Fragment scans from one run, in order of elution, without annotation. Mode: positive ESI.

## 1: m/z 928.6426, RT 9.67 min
87.044 507
115.074 172
117.090 151
907.608 495
908.126 389
908.613 223
909.105 146
925.677 177
926.687 134
928.647 999

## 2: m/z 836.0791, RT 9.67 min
87.044 84
337.102 105
371.243 70
783.542 147
783.859 133
784.528 80
833.107 103
833.590 160
833.644 111
836.080 999

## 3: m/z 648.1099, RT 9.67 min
117.091 41
254.958 47
337.046 50
337.104 999
338.112 130
646.430 36
646.493 32
648.107 274

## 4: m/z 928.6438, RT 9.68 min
87.044 545
203.131 103
337.107 110
907.617 440
908.122 332
908.622 329
909.119 129
925.666 137
926.680 163
928.641 999

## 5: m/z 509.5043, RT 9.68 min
142.938 906
160.951 181
253.259 236
254.248 893
255.252 283
271.273 103
282.277 999
283.292 156
299.304 161
509.499 750

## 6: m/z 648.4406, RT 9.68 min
117.090 39
337.105 999
338.107 120
648.440 241

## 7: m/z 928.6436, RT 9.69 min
87.045 347
175.135 96
907.617 240
908.127 237
908.627 115
909.126 79
925.667 141
926.163 212
926.678 121
928.645 999

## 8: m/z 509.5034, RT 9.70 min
142.937 757
226.216 167
253.262 242
254.249 863
255.247 161
271.274 199
281.295 185
282.279 999
299.301 153
509.507 979

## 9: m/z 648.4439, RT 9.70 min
117.092 42
175.136 42
233.173 37
337.104 999
338.105 165
646.434 37
646.926 30
648.446 544

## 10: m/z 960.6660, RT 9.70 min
175.135 86
337.108 100
795.548 51
953.337 48
957.198 55
957.668 67
957.984 45
958.196 244
958.681 195
960.666 999

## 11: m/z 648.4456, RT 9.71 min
117.089 47
186.125 46
215.147 47
233.173 53
247.831 50
337.106 999
338.108 152
646.439 54
646.785 35
648.441 823

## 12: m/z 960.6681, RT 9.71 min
117.089 57
175.129 38
186.126 32
389.251 39
873.604 33
957.322 35
958.010 37
958.193 175
958.692 200
960.664 999

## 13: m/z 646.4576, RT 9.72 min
81.033 93
117.091 235
175.134 76
186.127 120
247.831 122
254.964 101
305.874 84
337.102 999
644.480 73
646.466 120

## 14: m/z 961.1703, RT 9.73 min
87.043 35
117.089 40
203.127 41
337.103 30
958.193 112
958.687 97
959.120 27
959.196 115
959.661 157
961.170 999

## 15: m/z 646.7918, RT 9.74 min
81.030 92
117.091 96
215.145 82
233.172 75
244.164 94
273.185 51
337.039 60
337.104 999
338.111 81
496.327 49

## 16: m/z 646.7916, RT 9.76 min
81.030 80
117.091 206
175.130 74
186.124 149
215.149 120
244.167 74
248.166 84
267.177 70
337.105 999
646.797 128

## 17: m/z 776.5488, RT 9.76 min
87.044 755
99.080 658
117.091 999
215.146 600
447.294 840
467.313 990
496.329 612
505.333 789
525.347 685
737.506 627

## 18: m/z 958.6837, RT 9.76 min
117.090 237
175.134 234
233.173 228
313.203 135
337.104 160
447.293 159
563.380 181
955.724 191
956.716 174
958.690 999

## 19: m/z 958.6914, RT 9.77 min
87.044 163
117.092 95
175.132 136
186.123 85
233.173 111
447.299 81
955.713 125
956.220 127
957.159 86
958.691 999

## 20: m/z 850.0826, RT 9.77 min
157.122 210
678.505 177
826.584 206
846.071 199
847.091 376
847.253 179
847.601 290
847.675 208
848.101 271
850.078 999

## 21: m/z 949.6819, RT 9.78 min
117.091 750
159.140 202
175.131 399
233.176 333
244.165 291
302.207 325
337.104 246
621.426 218
945.645 999
946.145 454

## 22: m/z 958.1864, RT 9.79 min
87.042 126
99.080 124
117.090 145
175.140 198
505.330 123
563.378 168
621.417 256
679.461 120
737.491 124
958.189 999

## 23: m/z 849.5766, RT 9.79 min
87.046 51
157.120 95
805.533 59
827.091 72
845.585 105
846.610 96
847.105 147
847.361 53
847.599 242
849.575 999

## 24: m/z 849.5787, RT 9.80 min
157.123 85
273.208 64
365.132 79
826.580 91
845.578 81
846.576 78
847.097 236
847.600 442
847.682 66
849.578 999

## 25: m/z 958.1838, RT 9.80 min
87.044 114
99.079 175
117.091 239
175.135 177
505.329 148
679.461 136
795.539 123
936.641 165
955.721 114
958.185 999

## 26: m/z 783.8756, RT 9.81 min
99.080 39
117.090 35
175.132 38
467.310 31
776.546 28
781.208 36
781.543 31
781.883 145
782.227 142
783.875 999

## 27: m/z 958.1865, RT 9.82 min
87.044 440
117.090 170
186.123 138
563.384 154
936.641 213
937.133 242
954.682 178
955.701 142
956.214 136
958.178 999

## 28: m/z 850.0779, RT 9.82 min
87.045 70
157.121 104
337.099 97
826.572 75
827.077 113
846.571 112
847.107 223
847.597 305
848.092 187
850.076 999

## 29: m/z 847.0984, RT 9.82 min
87.046 421
365.131 289
679.513 302
826.567 466
827.062 273
843.558 922
844.065 890
844.581 999
845.083 717
847.100 880

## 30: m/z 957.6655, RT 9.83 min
87.043 538
117.090 161
505.341 192
679.460 145
796.557 147
936.648 195
937.144 461
937.646 199
955.703 278
957.667 999

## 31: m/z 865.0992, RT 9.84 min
87.045 156
157.118 164
860.910 191
861.244 242
861.575 227
862.131 255
862.637 217
863.122 143
863.574 332
865.104 999

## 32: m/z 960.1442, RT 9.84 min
87.045 90
795.553 44
911.631 37
936.642 69
937.136 63
937.644 31
957.163 282
957.672 329
958.180 336
960.146 999

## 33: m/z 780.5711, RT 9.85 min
99.080 765
117.089 864
389.253 665
438.286 725
467.310 999
467.811 628
496.332 690
505.335 757
525.351 850
737.501 854

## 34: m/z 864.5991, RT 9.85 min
157.127 106
860.243 174
860.577 141
860.602 160
860.923 182
861.261 171
861.593 296
862.130 212
862.618 134
864.602 999

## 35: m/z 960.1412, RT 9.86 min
81.032 33
87.044 69
679.463 31
936.636 83
937.137 76
937.641 34
957.166 249
957.663 335
958.182 325
960.142 999

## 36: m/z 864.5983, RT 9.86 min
233.173 82
581.423 50
783.545 49
860.584 131
860.920 155
861.265 82
861.587 63
862.121 112
862.644 97
864.598 999

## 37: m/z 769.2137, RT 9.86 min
81.031 294
108.085 371
115.076 344
117.090 999
137.106 300
175.136 438
233.175 402
273.189 350
563.379 317
621.418 352

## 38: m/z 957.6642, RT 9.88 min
87.043 379
331.210 82
679.466 100
936.639 231
937.140 252
937.641 181
954.685 178
955.189 135
955.693 164
957.660 999

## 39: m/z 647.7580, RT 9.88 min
81.031 62
87.045 57
175.135 57
267.176 53
302.208 52
337.104 999
338.108 121
380.250 48
505.343 56
647.763 340

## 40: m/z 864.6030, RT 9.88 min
157.106 66
581.414 74
845.577 72
860.569 151
861.257 68
861.590 138
861.678 69
862.118 78
862.624 124
864.598 999

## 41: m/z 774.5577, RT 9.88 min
99.080 585
117.091 999
175.132 837
244.164 540
247.832 542
438.293 774
447.282 485
467.310 566
496.331 683
525.355 659

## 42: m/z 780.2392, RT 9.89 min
117.092 955
389.255 771
409.266 715
438.289 732
447.292 753
467.310 999
496.331 958
505.337 715
554.375 804
737.502 712

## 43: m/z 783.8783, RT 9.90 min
117.091 30
496.333 26
505.332 30
525.350 38
563.377 26
679.463 27
737.496 30
781.892 120
782.225 189
783.877 999

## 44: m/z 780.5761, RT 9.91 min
175.133 566
409.268 717
438.291 999
467.308 611
467.812 626
496.331 841
525.352 860
554.375 541
679.464 649
737.504 705

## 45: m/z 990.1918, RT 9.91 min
175.133 95
960.126 99
986.183 121
986.721 107
987.195 151
987.725 184
988.193 125
988.244 117
988.672 585
990.185 999

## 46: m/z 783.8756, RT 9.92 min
99.081 28
117.092 30
175.132 40
467.310 28
496.332 26
679.456 23
737.502 23
781.887 112
782.225 177
783.875 999

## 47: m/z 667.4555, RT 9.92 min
81.032 163
117.093 65
186.124 85
215.146 77
244.167 66
267.183 75
652.612 68
665.484 100
665.570 111
667.454 999

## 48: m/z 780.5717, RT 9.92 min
117.092 973
325.220 824
438.287 952
467.311 859
496.328 999
525.350 845
554.370 950
563.377 954
679.462 866
737.506 919

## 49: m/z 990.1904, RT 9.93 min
117.091 51
175.132 51
337.111 129
986.202 64
986.679 59
987.201 139
987.706 188
988.202 167
988.671 233
990.193 999

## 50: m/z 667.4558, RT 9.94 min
117.091 65
186.124 167
282.282 49
389.253 74
438.290 52
652.619 60
664.484 54
665.574 107
665.803 72
667.457 999

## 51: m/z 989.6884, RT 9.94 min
175.135 52
795.556 49
903.103 47
960.140 54
986.193 59
986.709 50
987.209 126
987.713 299
988.131 54
989.694 999

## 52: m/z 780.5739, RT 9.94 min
117.090 930
438.291 501
447.294 999
467.307 796
496.332 905
505.332 648
525.354 509
525.856 500
621.418 599
737.503 549

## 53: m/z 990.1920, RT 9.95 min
117.093 60
337.109 30
389.250 36
986.678 70
987.212 160
987.722 111
988.168 43
988.217 77
988.670 183
990.188 999

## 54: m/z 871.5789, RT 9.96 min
87.045 134
460.228 123
533.259 483
534.255 195
592.271 283
593.273 999
594.280 440
783.529 104
787.045 107
871.569 648

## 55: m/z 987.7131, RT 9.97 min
561.356 249
737.500 253
901.604 295
903.620 230
960.647 244
984.721 249
984.771 350
985.716 308
986.184 511
987.707 999

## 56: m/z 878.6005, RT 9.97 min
99.082 123
157.122 134
233.176 129
855.589 140
874.602 147
875.093 127
875.605 221
876.114 189
876.613 384
878.594 999

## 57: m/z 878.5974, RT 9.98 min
597.412 92
855.595 129
874.102 75
874.571 71
875.108 124
875.623 138
875.951 117
876.123 292
876.622 106
878.596 999

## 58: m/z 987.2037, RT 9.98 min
117.095 359
175.134 261
737.505 229
795.552 278
966.164 186
966.655 238
983.583 166
984.748 271
985.230 202
987.207 999

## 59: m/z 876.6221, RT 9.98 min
593.278 300
594.268 261
855.619 243
856.108 212
872.580 654
873.076 680
873.594 999
874.099 762
874.605 382
876.612 423

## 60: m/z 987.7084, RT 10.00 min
117.091 161
175.131 190
679.460 99
901.595 124
966.149 251
966.659 121
984.703 126
985.258 102
986.183 289
987.705 999

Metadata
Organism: Homo sapiens
MS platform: maXis
Sample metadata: material: feces
Project: Danone fermentation study
